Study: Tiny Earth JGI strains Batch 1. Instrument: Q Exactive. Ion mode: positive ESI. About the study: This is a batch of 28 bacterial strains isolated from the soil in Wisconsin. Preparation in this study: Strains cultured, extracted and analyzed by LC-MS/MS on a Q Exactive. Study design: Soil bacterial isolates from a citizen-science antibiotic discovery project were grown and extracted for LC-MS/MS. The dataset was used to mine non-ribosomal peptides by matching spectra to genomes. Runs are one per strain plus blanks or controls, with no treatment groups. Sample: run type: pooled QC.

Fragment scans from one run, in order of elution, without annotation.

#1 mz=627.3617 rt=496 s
# +++, 30-100%
70.067
# ++, 5-30%
72.082 84.046 86.098 110.073 120.083 229.158
# +, 0-5%
71.070 84.083 115.089 136.078

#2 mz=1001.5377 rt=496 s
# +++, 30-100%
70.067
# ++, 5-30%
72.083 84.046 84.083 86.098 101.073 110.073 115.089 120.083 126.057 136.078 155.084 169.137 181.100 183.152 195.116 197.132 211.148 215.143 217.137 226.122 229.159 230.117 233.132 235.123 244.133 245.133 252.138 261.128 331.167 337.229 339.208 341.187 365.224 428.221 594.334

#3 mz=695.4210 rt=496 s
# +++, 30-100%
70.067
# ++, 5-30%
72.082 84.046 86.098 101.073 110.073 115.089 120.083 183.152 217.137 226.122 227.106 229.158 244.132 344.186
# +, 0-5%
56.051 71.070 104.055 136.078 195.116 199.111 245.132 428.219

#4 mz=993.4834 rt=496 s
# +++, 30-100%
70.067
# ++, 5-30%
72.083 84.046 84.083 86.098 101.073 110.073 115.089 120.083 126.057 129.105 136.078 155.084 169.136 181.100 183.152 195.116 197.132 211.148 215.143 217.137 226.122 229.158 230.117 233.132 235.123 244.133 245.133 252.138 261.128 337.229 341.187 365.224 428.221 594.334
# +, 0-5%
127.089

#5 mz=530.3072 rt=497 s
# +++, 30-100%
70.067 229.159
# ++, 5-30%
72.083 86.098 110.074 116.073 120.083 127.089 136.078 155.084 183.153 215.143 217.137 226.123 230.118 244.133 245.133 344.187 428.221
# +, 0-5%
71.070 129.105 227.107 230.162

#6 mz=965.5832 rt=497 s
# +++, 30-100%
70.067
# ++, 5-30%
72.083 84.046 84.083 86.098 101.073 110.073 115.089 120.083 126.057 136.078 155.084 169.137 181.100 183.152 197.132 211.148 215.143 217.137 226.122 229.159 230.117 233.132 235.123 244.133 245.133 252.138 337.229 365.224 428.221
# +, 0-5%
98.062 127.089 129.105 195.116 261.128 331.167

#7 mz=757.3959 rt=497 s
# +++, 30-100%
70.067
# ++, 5-30%
72.082 84.046 86.098 98.062 101.073 104.055 110.073 115.089 120.083 183.152 217.137 226.122 227.106 229.158 244.132 344.186
# +, 0-5%
56.051 71.070 195.116 199.111 235.122 428.219

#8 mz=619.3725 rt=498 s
# +++, 30-100%
70.067
# ++, 5-30%
72.082 84.046 86.098 101.073 110.073 120.083 136.078 183.152 217.137 226.122 229.158 230.117
# +, 0-5%
56.051 71.070 84.083 104.055 115.089 129.104 227.106 244.132 344.185

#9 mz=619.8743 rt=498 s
# +++, 30-100%
70.067
# ++, 5-30%
72.082 84.046 86.098 101.073 110.073 120.083 136.078 183.152 217.136 226.122 229.158
# +, 0-5%
56.051 71.070 84.082 104.055 115.088 116.072 129.104 227.106 230.116 244.132 344.185

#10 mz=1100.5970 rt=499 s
# +++, 30-100%
136.078 155.084 169.136 181.100 197.132 215.142
# ++, 5-30%
84.046 86.098 101.073 110.073 120.083 126.057 127.089 183.152 209.095 217.137 226.122 227.106 229.158 230.117 233.132 235.123 245.132 252.138 258.112 272.165 275.107 292.134 310.217 337.228 365.224 421.178 428.220 581.375 730.388 1023.525

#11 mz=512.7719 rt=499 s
# +++, 30-100%
70.067
# ++, 5-30%
72.082 86.098 110.073 120.083 127.089 136.078 155.084 215.142 229.158
# +, 0-5%
71.070 84.046 116.073 169.136

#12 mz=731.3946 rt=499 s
# +++, 30-100%
70.067
# ++, 5-30%
72.082 84.046 86.098 98.062 101.073 104.055 110.073 115.088 120.083 136.078 169.136 217.136 226.122 227.106 344.186
# +, 0-5%
56.051 71.070 181.100 183.152 197.131 199.110 215.142 229.158 235.122 244.132
